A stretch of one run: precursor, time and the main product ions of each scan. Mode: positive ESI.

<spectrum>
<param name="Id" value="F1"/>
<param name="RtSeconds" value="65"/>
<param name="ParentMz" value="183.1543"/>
<x>156.1399 72.0806 183.1507 157.1435 85.0655</x>
<RelativeIntensity>999 447 376 60 42</RelativeIntensity>
</spectrum>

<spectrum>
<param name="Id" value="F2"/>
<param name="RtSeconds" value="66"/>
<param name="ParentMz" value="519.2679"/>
<x>253.1249 175.1130 311.1660 459.2365 399.2180 283.1693 293.1558 223.1146 165.0924 225.1295 265.1607 271.1329 341.1776 441.2269 329.1773 501.2506 312.1674 254.1301 400.2206 181.0882 460.2402 371.1844</x>
<RelativeIntensity>999 983 916 526 417 353 323 297 284 262 261 241 228 210 203 197 179 179 172 161 160 153</RelativeIntensity>
</spectrum>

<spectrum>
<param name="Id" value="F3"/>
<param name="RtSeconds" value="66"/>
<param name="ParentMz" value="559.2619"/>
<x>499.2314 500.2324 439.2063 501.2347 440.2137</x>
<RelativeIntensity>999 299 220 38 31</RelativeIntensity>
</spectrum>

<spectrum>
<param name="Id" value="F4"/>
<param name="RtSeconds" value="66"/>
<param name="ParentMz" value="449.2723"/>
<x>313.1781 295.1655 133.1061 329.2051 277.1600 373.1870 249.1617 151.1175 201.0944 149.1015 188.1470 193.1247 229.0863 267.1636 119.0826 389.1891 374.1908 237.1283 248.1571 253.1216 314.1815 398.2665</x>
<RelativeIntensity>999 465 434 349 332 332 272 271 233 229 211 189 185 171 164 156 151 149 147 147 147 140</RelativeIntensity>
</spectrum>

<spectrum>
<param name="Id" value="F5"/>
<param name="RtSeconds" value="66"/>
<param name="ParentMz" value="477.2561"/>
<x>271.1335 301.1822 253.1243 311.1640 88.0758 241.1258 175.1141 283.1714 225.1283 329.1760 133.0651 223.1125 105.0331 135.0823 211.1138 389.2306 243.1391 459.2393 272.1370 229.1210 165.0947 161.0987</x>
<RelativeIntensity>999 502 490 474 469 379 367 329 292 277 272 268 260 249 240 213 197 187 183 180 178 160</RelativeIntensity>
</spectrum>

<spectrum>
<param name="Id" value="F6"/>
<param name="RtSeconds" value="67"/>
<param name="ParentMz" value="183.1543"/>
<x>156.1400 72.0802 183.1504 157.1448 85.0646 137.1337</x>
<RelativeIntensity>999 443 436 80 52 35</RelativeIntensity>
</spectrum>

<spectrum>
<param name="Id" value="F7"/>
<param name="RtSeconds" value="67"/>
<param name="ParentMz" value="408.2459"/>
<x>295.1710 313.1816 267.1754 296.1733 277.1605 285.1866 314.1824 239.1460 253.1228 225.1296 211.1138 268.1798 237.1298 249.1643 239.1821 159.0825 239.1086 271.1340 197.1344 139.1109 215.1461 243.1373</x>
<RelativeIntensity>999 692 317 222 211 208 114 107 104 101 82 73 69 57 53 52 51 51 49 48 43 39</RelativeIntensity>
</spectrum>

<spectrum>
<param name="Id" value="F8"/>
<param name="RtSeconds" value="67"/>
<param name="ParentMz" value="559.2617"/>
<x>499.2308 500.2342 439.2096 501.2329 440.2130</x>
<RelativeIntensity>999 323 205 66 57</RelativeIntensity>
</spectrum>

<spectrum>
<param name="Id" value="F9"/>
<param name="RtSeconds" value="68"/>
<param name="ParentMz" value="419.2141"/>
<x>253.1246 211.1128 135.0820 271.1324 93.0687 225.1282 153.0932 91.0541 133.0655 243.1387 241.1245 197.1361 223.1136 207.1182 183.1177 212.1144 272.1422 229.1230 213.1233 105.0323 235.1151 198.1335</x>
<RelativeIntensity>999 817 701 489 486 464 432 397 357 343 283 262 233 223 172 169 147 133 132 132 115 115</RelativeIntensity>
</spectrum>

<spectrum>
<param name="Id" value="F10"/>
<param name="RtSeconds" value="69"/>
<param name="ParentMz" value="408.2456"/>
<x>295.1701 313.1807 267.1747 285.1849 296.1735 277.1615 314.1854 253.1247 225.1294 237.1308 239.1461 268.1788 211.1133 239.1084 239.1772 255.1383 243.1421 249.1649 157.0666 159.0834 227.1087 271.1338</x>
<RelativeIntensity>999 533 279 192 184 180 129 111 100 95 94 75 73 62 54 50 48 45 42 41 40 40</RelativeIntensity>
</spectrum>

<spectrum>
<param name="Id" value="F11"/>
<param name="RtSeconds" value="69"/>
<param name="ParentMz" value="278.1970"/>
<x>233.1341 105.0710 117.0693 91.0532 234.1374 191.0885 155.0868 218.1097 205.1027 129.0695 84.0812 179.0834 233.1809 204.0962 178.0808 149.0877 149.0244</x>
<RelativeIntensity>999 300 294 231 203 154 132 104 83 75 54 52 45 43 36 32 31</RelativeIntensity>
</spectrum>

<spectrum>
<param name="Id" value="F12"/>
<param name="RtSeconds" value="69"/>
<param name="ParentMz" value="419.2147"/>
<x>211.1136 135.0810 253.1241 93.0693 225.1282 133.0637 91.0539 241.1257 271.1340 223.1138 153.0909 243.1357 254.1263 212.1159 197.1315 181.1021 226.1304 207.1209 193.1014 209.0954 183.1172 224.1187</x>
<RelativeIntensity>999 998 903 681 522 487 478 433 428 375 368 315 282 281 239 226 202 200 187 166 162 161</RelativeIntensity>
</spectrum>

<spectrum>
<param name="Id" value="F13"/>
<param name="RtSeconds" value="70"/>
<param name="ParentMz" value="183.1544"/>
<x>156.1394 72.0800 183.1507 157.1418</x>
<RelativeIntensity>999 472 380 78</RelativeIntensity>
</spectrum>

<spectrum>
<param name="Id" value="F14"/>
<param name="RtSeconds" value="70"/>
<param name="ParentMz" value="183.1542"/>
<x>156.1388 72.0795 157.1447</x>
<RelativeIntensity>999 408 76</RelativeIntensity>
</spectrum>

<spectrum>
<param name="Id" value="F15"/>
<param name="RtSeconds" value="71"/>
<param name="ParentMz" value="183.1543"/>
<x>156.1395 183.1508 72.0806 157.1422 137.1314 85.0667</x>
<RelativeIntensity>999 402 363 62 44 31</RelativeIntensity>
</spectrum>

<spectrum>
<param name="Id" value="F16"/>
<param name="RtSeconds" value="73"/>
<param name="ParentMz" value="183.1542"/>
<x>156.1403 183.1509 72.0807 157.1435 137.1346 85.0656</x>
<RelativeIntensity>999 454 390 71 35 32</RelativeIntensity>
</spectrum>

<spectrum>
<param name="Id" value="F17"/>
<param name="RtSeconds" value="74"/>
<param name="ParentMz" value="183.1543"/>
<x>156.1403 72.0805 183.1511 157.1486 137.1335</x>
<RelativeIntensity>999 473 390 69 46</RelativeIntensity>
</spectrum>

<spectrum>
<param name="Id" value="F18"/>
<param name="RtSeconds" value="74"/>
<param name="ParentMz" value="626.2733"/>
<x>293.1560 415.1605 263.1466 475.1808 311.1663 265.1607 294.1596 549.2158 385.1505 416.1631 275.1465 251.1449 476.1851 264.1493 433.1704 123.0124 88.0763 221.1351 312.1683 173.0990 281.1549 131.0865</x>
<RelativeIntensity>999 490 408 347 299 224 207 156 132 130 124 103 97 96 92 84 78 77 72 65 60 60</RelativeIntensity>
</spectrum>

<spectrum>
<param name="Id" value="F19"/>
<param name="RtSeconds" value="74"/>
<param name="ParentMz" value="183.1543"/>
<x>156.1401 72.0803 183.1508 157.1430 85.0656</x>
<RelativeIntensity>999 483 391 73 52</RelativeIntensity>
</spectrum>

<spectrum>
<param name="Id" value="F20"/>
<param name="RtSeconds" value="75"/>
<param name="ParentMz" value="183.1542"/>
<x>156.1399 72.0804 183.1506 157.1437 85.0635 137.1329</x>
<RelativeIntensity>999 394 365 131 43 35</RelativeIntensity>
</spectrum>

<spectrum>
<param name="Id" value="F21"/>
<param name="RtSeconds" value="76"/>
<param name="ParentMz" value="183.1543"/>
<x>156.1403 72.0805 183.1506 157.1415 85.0642 137.1335</x>
<RelativeIntensity>999 430 399 79 79 44</RelativeIntensity>
</spectrum>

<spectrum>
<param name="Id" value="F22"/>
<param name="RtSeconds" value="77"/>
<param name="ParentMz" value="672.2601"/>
<x>293.1550 672.2527 263.1444 311.1648 265.1623 415.1592 294.1594 475.1807 124.0394 123.0124 275.1443 612.2297 223.1521 221.1337 251.1431 385.1508 433.1655 264.1486 253.1587 157.1024 266.1648 105.0009</x>
<RelativeIntensity>999 489 460 427 357 236 202 197 162 152 152 118 117 110 109 102 102 95 94 91 87 87</RelativeIntensity>
</spectrum>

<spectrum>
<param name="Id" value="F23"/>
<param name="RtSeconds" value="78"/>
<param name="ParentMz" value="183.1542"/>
<x>156.1402 72.0800 183.1507 85.0635 157.1431 137.1304 156.1680 73.0817</x>
<RelativeIntensity>999 421 390 65 64 41 36 32</RelativeIntensity>
</spectrum>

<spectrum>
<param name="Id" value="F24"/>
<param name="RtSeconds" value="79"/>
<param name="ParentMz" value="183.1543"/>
<x>156.1402 72.0805 183.1511 157.1418 85.0648 137.1338</x>
<RelativeIntensity>999 485 326 71 43 42</RelativeIntensity>
</spectrum>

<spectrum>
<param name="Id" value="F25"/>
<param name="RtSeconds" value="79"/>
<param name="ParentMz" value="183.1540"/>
<x>156.1406 72.0806 183.1505 157.1411 137.1326 85.0627</x>
<RelativeIntensity>999 405 358 56 42 34</RelativeIntensity>
</spectrum>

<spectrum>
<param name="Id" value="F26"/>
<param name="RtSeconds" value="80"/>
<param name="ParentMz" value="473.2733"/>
<x>473.2664 313.1867 119.0872 471.2259 99.0844 311.1667 337.2010 253.0987 253.1244 228.7735 471.1729 295.7031 165.1054 88.0776 147.1131 455.2349 127.0181 125.0966 171.0690 397.2177 436.2867 143.1117</x>
<RelativeIntensity>999 478 280 164 128 122 103 100 93 85 81 77 75 72 64 64 63 62 62 62 62 61</RelativeIntensity>
</spectrum>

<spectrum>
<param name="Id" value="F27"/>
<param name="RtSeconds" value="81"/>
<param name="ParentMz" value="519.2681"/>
<x>253.1248 175.1143 311.1667 459.2375 293.1570 283.1705 399.2166 223.1140 165.0933 271.1349 265.1603 254.1290 441.2287 501.2479 225.1307 341.1796 312.1680 173.0974 181.0870 241.1258 217.1249 460.2465</x>
<RelativeIntensity>999 748 695 426 350 348 292 274 222 210 198 178 176 176 173 171 154 132 129 129 124 117</RelativeIntensity>
</spectrum>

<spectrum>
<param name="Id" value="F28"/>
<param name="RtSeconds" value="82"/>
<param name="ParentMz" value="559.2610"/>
<x>499.2325 559.2527 500.2344 439.2106 501.2358 440.2163</x>
<RelativeIntensity>999 556 275 210 70 46</RelativeIntensity>
</spectrum>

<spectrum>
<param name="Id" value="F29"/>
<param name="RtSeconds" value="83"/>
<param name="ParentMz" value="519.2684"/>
<x>253.1242 175.1138 311.1655 459.2377 399.2181 293.1540 283.1704 165.0931 223.1137 271.1337 341.1767 254.1278 501.2497 225.1305 265.1619 441.2283 312.1698 217.1263 181.0883 329.1765 460.2437 401.1978</x>
<RelativeIntensity>999 875 719 472 425 289 271 250 238 199 182 180 178 160 152 152 143 142 142 138 125 118</RelativeIntensity>
</spectrum>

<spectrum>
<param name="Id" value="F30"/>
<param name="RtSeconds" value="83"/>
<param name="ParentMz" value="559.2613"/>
<x>499.2318 500.2346 439.2098 501.2331 440.2130</x>
<RelativeIntensity>999 270 184 51 46</RelativeIntensity>
</spectrum>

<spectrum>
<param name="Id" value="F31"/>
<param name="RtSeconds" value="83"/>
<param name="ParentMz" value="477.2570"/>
<x>271.1350 253.1243 301.1817 223.1143 311.1649 175.1131 241.1241 211.1132 133.0654 105.0344 135.0818 329.1781 225.1311 283.1716 459.2371 165.0917 243.1391 389.2351 145.0668 272.1351 254.1254 183.1187</x>
<RelativeIntensity>999 788 672 600 586 539 496 487 420 416 398 390 384 377 375 288 282 276 173 168 155 149</RelativeIntensity>
</spectrum>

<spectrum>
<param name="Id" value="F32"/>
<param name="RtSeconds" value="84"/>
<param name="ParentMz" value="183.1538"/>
<x>156.1406 183.1501 72.0798 157.1427 137.1336</x>
<RelativeIntensity>999 438 360 71 48</RelativeIntensity>
</spectrum>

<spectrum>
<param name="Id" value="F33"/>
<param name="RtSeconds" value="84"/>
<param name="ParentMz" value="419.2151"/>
<x>211.1128 253.1235 271.1359 135.0812 225.1303 243.1378 91.0542 93.0702 207.1184 133.0654 183.1188 212.1193 153.0916 223.1154 229.1217 254.1296 241.1220 195.1203 197.1344 193.1024 181.1032 226.1325</x>
<RelativeIntensity>999 879 707 607 444 357 284 272 260 244 244 234 232 204 195 188 180 156 149 143 125 121</RelativeIntensity>
</spectrum>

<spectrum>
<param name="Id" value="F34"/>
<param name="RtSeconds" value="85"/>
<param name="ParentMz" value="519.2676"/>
<x>253.1244 311.1659 175.1133 459.2376 399.2191 223.1147 293.1537 283.1724 165.0928 271.1354 225.1287 254.1289 501.2471 441.2252 265.1623 176.1162 312.1705 371.1852 211.1138 251.1349 341.1760 181.0890</x>
<RelativeIntensity>999 683 649 387 330 287 265 240 235 194 190 169 167 158 157 139 137 131 128 115 113 111</RelativeIntensity>
</spectrum>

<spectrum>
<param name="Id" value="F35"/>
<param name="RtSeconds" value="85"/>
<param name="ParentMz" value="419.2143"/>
<x>211.1130 253.1241 135.0819 271.1342 183.1193 91.0535 225.1297 133.0659 197.1359 223.1177 243.1398 181.1011 241.1263 93.0682 213.1302 235.1165 136.0854 212.1164 207.1216 229.1227 254.1309 153.0928</x>
<RelativeIntensity>999 984 794 446 383 332 317 312 247 242 234 207 197 193 189 171 163 155 151 149 138 138</RelativeIntensity>
</spectrum>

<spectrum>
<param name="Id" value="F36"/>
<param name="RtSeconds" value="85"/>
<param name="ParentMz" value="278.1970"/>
<x>233.1350 117.0709 105.0697 191.0875 234.1379 91.0536 155.0886 97.0656 145.1055 193.1149 218.1058 85.0892 231.1285 178.0787 129.0720 166.0862</x>
<RelativeIntensity>999 433 339 258 167 158 92 61 43 40 39 39 38 36 36 31</RelativeIntensity>
</spectrum>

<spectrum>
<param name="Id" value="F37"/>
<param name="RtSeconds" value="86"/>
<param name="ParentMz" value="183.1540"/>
<x>156.1402 72.0800 183.1506 157.1403 85.0636</x>
<RelativeIntensity>999 546 420 93 89</RelativeIntensity>
</spectrum>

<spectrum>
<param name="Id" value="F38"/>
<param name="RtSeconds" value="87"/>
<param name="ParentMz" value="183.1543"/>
<x>156.1402 72.0804 183.1522 157.1425 85.0664 141.9585</x>
<RelativeIntensity>999 499 489 57 37 37</RelativeIntensity>
</spectrum>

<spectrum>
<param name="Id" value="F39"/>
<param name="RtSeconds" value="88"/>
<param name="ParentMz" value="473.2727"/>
<x>313.1866 281.1564 295.1613 119.0856 471.4251 283.1840 397.2197 265.1615 397.1917 125.0987 431.2102 413.2734 172.0635 91.0576 419.2697 191.1439 302.9387 171.0636 213.1094 252.1601 301.1767 402.3286</x>
<RelativeIntensity>999 850 544 455 425 421 414 332 309 306 294 287 268 265 242 235 235 231 231 231 231 231</RelativeIntensity>
</spectrum>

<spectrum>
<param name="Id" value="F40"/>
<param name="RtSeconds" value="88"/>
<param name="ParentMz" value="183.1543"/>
<x>156.1401 183.1509 72.0808 157.1452 73.0860 159.9713</x>
<RelativeIntensity>999 404 375 148 44 38</RelativeIntensity>
</spectrum>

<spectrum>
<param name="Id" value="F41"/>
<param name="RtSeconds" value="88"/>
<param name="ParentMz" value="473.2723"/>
<x>171.0629 119.0900 413.2679 396.2354 280.1508 207.1225 313.2014 161.1201 459.2151 311.1552 175.1121 301.1836 415.2052 138.1821 397.2080 87.0431 269.1221 269.1532 125.1009 471.3307 334.2017 243.1447</x>
<RelativeIntensity>999 738 652 544 515 418 380 376 369 365 362 350 350 328 317 313 313 306 265 265 257 254</RelativeIntensity>
</spectrum>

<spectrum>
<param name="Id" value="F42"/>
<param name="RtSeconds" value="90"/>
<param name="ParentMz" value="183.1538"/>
<x>156.1407 183.1505 72.0801 85.0650 157.1451</x>
<RelativeIntensity>999 310 295 74 51</RelativeIntensity>
</spectrum>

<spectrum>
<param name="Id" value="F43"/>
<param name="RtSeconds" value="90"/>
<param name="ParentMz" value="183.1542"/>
<x>156.1395 72.0797 183.1509 157.1413 85.0666</x>
<RelativeIntensity>999 722 617 116 88</RelativeIntensity>
</spectrum>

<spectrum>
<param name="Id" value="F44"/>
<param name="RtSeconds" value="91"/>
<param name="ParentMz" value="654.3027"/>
<x>124.0403 309.1502 263.1454 281.1543 251.1453 293.1538 291.1406 221.1349 173.0985 383.1856 249.1293 125.0432 310.1567 267.1378 397.2066 279.1414 506.2169 265.1571 235.1471 311.1602 654.2972 219.1174</x>
<RelativeIntensity>999 337 202 192 116 113 112 90 88 81 72 69 64 64 56 56 55 54 54 53 49 47</RelativeIntensity>
</spectrum>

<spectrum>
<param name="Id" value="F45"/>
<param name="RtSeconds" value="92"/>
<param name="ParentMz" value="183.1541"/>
<x>156.1405 72.0804 183.1509 157.1416 141.9601 85.0647 159.9680</x>
<RelativeIntensity>999 488 472 57 55 53 46</RelativeIntensity>
</spectrum>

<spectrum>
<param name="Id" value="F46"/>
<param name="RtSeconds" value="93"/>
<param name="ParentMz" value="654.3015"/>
<x>124.0400 309.1501 397.2020 281.1550 263.1462 279.1380 291.1415 221.1351 293.1555 311.1677 173.0972 265.1638 251.1456 506.2147 310.1492 654.2971 233.1323 249.1281 189.0954 383.1883 267.1400 327.1581</x>
<RelativeIntensity>999 349 198 180 176 163 152 149 127 108 106 98 90 87 85 75 73 72 63 62 61 56</RelativeIntensity>
</spectrum>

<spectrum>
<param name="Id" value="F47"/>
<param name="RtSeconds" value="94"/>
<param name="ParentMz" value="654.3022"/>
<x>124.0395 309.1481 263.1435 293.1534 291.1396 310.1505 173.0985 281.1521 221.1331 125.0432 279.1391 283.1692 311.1630 397.2004 235.1520 251.1456 233.1337 249.1273 267.1377 261.1261 383.1850 223.1501</x>
<RelativeIntensity>999 370 159 130 127 112 100 99 94 92 88 76 73 71 63 63 62 61 61 57 57 53</RelativeIntensity>
</spectrum>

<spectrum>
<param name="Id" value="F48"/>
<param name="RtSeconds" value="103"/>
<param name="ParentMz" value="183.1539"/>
<x>156.1388 72.0799 159.9738 157.1441 141.9584</x>
<RelativeIntensity>999 385 69 58 34</RelativeIntensity>
</spectrum>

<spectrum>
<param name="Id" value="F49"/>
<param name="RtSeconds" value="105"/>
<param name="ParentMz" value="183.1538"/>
<x>156.1400 72.0791 183.1500 157.1428 159.9689 141.9597 85.0636 72.1005 73.0827</x>
<RelativeIntensity>999 386 382 115 101 68 59 53 30</RelativeIntensity>
</spectrum>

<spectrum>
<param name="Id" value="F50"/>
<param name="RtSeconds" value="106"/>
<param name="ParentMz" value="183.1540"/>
<x>156.1399 72.0801 183.1523 157.1419 97.0663 141.9581 159.9702</x>
<RelativeIntensity>999 390 371 109 42 40 37</RelativeIntensity>
</spectrum>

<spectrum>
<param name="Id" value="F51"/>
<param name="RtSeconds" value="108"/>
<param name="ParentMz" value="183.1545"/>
<x>156.1400 72.0805 72.0958 157.1419 113.9588 141.9591</x>
<RelativeIntensity>999 321 80 78 33 31</RelativeIntensity>
</spectrum>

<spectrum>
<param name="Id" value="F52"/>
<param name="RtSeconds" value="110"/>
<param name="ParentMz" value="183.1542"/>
<x>156.1386 183.1518 72.0807 159.9713 157.1431 141.9550 137.0856 124.0381</x>
<RelativeIntensity>999 477 431 71 42 35 33 32</RelativeIntensity>
</spectrum>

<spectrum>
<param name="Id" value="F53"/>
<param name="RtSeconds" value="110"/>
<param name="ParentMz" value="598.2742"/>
<x>124.0397 265.1603 293.1561 295.1697 263.1455 235.1501 277.1615 311.1657 175.1144 249.1649 253.1207 173.0968 253.1624 267.1740 307.1704 236.1538 159.0809 203.1092 283.1692 275.1466 294.1604 436.2130</x>
<RelativeIntensity>999 370 369 343 319 282 255 242 228 187 182 160 155 147 135 133 133 124 116 114 113 107</RelativeIntensity>
</spectrum>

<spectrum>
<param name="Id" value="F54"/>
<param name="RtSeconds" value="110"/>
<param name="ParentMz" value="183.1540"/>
<x>156.1391 72.0796 183.1509 85.0643 141.9583 113.9688 157.1440 90.9555</x>
<RelativeIntensity>999 394 335 58 52 51 45 43</RelativeIntensity>
</spectrum>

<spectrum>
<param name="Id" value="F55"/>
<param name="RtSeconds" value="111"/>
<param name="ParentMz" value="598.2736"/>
<x>124.0406 295.1702 175.1129 293.1554 265.1612 263.1439 235.1489 311.1644 253.1602 251.1435 294.1595 247.1483 277.1612 249.1624 173.0982 223.1503 203.1065 267.1780 283.1656 159.0815 157.1013 478.2264</x>
<RelativeIntensity>999 538 472 463 460 431 352 277 262 239 215 210 190 184 180 176 170 160 145 142 133 127</RelativeIntensity>
</spectrum>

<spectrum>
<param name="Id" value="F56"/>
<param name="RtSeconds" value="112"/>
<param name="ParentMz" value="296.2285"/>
<x>167.0719 149.0603 107.0491 296.2263 223.1342 150.0634 168.0735 95.0854</x>
<RelativeIntensity>999 736 387 137 93 87 75 39</RelativeIntensity>
</spectrum>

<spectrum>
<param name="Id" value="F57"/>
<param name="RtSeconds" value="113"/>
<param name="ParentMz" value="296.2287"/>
<x>167.0715 149.0603 107.0493 168.0758 223.1338 150.0646</x>
<RelativeIntensity>999 594 329 109 92 49</RelativeIntensity>
</spectrum>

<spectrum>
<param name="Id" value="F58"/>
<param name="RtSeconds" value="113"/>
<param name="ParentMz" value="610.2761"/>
<x>293.1550 263.1449 124.0406 265.1600 235.1501 311.1656 173.0969 221.1345 294.1595 251.1440 283.1696 275.1448 223.1488 247.1482 281.1548 553.2437 309.1480 266.1635 264.1479 416.1874 291.1379 353.1733</x>
<RelativeIntensity>999 827 619 544 383 367 349 262 232 205 193 186 174 161 157 156 148 144 143 141 115 112</RelativeIntensity>
</spectrum>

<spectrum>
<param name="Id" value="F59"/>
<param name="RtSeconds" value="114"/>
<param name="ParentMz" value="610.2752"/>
<x>293.1544 263.1453 124.0400 265.1605 235.1494 311.1653 294.1575 416.1849 251.1454 247.1501 281.1562 173.0988 264.1461 223.1482 367.1926 221.1333 275.1420 353.1732 236.1537 283.1705 553.2434 266.1628</x>
<RelativeIntensity>999 696 661 452 311 299 245 208 197 188 178 173 160 157 133 130 130 109 106 100 99 83</RelativeIntensity>
</spectrum>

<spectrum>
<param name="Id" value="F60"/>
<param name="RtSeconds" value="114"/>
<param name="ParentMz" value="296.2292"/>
<x>167.0718 149.0611 107.0496 168.0756 150.0642 223.1395 296.2289</x>
<RelativeIntensity>999 781 418 131 105 60 53</RelativeIntensity>
</spectrum>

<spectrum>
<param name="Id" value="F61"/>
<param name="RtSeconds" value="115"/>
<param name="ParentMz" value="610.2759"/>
<x>293.1555 124.0398 263.1453 265.1593 235.1491 311.1648 294.1581 251.1452 223.1493 247.1497 264.1491 416.1844 173.0981 221.1319 281.1540 283.1689 353.1777 275.1458 553.2406 550.2437 367.1939 253.1624</x>
<RelativeIntensity>999 616 511 449 360 279 212 199 172 168 160 159 155 149 148 133 127 125 108 101 100 93</RelativeIntensity>
</spectrum>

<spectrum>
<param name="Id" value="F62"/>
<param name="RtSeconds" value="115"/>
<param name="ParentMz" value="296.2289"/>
<x>167.0723 149.0610 107.0499 223.1360 168.0737 150.0641 108.0508</x>
<RelativeIntensity>999 586 434 103 67 60 43</RelativeIntensity>
</spectrum>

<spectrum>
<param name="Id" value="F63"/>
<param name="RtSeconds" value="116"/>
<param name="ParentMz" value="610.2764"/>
<x>293.1559 263.1451 124.0399 265.1605 311.1662 235.1490 251.1465 294.1585 223.1496 281.1555 221.1357 367.1907 264.1470 353.1761 247.1503 416.1846 275.1434 173.0985 283.1699 553.2396 266.1638 207.1151</x>
<RelativeIntensity>999 751 643 443 303 300 251 248 214 178 175 166 163 161 147 141 140 126 115 112 92 89</RelativeIntensity>
</spectrum>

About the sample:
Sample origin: Euphorbia myrsinites
Instrument: Maxis II q-TOF
Preparation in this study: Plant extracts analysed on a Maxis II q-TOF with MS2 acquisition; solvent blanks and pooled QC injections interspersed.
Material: stem
Data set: Various plant parts
Tags: Euphorbia, LC-MS
MassIVE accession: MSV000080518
